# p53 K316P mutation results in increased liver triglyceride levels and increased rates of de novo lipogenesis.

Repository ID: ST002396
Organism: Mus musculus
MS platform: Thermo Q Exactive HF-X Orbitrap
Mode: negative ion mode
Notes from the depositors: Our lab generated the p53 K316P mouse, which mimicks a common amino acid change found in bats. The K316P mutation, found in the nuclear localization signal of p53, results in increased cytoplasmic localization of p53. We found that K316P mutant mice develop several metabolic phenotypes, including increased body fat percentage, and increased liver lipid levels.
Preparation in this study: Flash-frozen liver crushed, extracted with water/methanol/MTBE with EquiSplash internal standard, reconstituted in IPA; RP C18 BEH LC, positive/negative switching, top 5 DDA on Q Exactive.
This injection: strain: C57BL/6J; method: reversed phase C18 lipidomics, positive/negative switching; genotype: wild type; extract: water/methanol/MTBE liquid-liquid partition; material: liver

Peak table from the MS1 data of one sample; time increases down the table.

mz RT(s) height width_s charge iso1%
254.987 7 9.7e4 7 - -
405.017 9 8.0e4 8 - -
1799.118 13 9.7e4 10 - -
454.037 17 9.2e4 12 - -
864.519 18 1.4e5 10 - -
294.183 18 1.0e5 26 - -
232.764 19 7.6e4 6 - -
862.634 21 3.0e5 14 - -
864.540 21 1.6e5 12 - -
559.037 21 1.1e5 14 - -
258.025 21 7.6e4 6 - -
218.732 22 2.7e5 19 - -
1265.980 22 1.2e5 33 - -
542.089 22 9.3e4 19 - -
320.887 23 9.3e4 7 - -
254.987 24 5.7e4 7 - -
206.972 29 1.2e5 40 - -
933.072 29 7.2e4 8 - -
864.521 30 1.3e5 8 - -
892.045 30 7.8e4 7 - -
540.089 31 1.3e5 29 - -
350.988 31 8.4e4 14 - -
340.204 32 8.7e4 12 - -
341.004 32 6.3e4 6 - -
863.597 33 1.8e5 12 - -
332.998 33 8.3e4 7 - -
861.603 34 1.2e5 13 - -
304.984 35 8.0e4 7 - -
229.072 35 6.7e4 32 - -
1216.830 36 1.1e5 49 - -
862.582 37 3.2e5 9 - -
218.726 37 2.2e5 5 - -
331.022 37 1.2e5 29 - -
581.053 37 8.8e4 14 - -
266.987 39 1.0e5 9 - -
254.986 39 9.1e4 14 - -
258.021 40 1.4e5 8 - -
683.045 40 1.1e5 8 - -
910.041 40 1.0e5 8 - -
376.986 40 8.5e4 11 - -
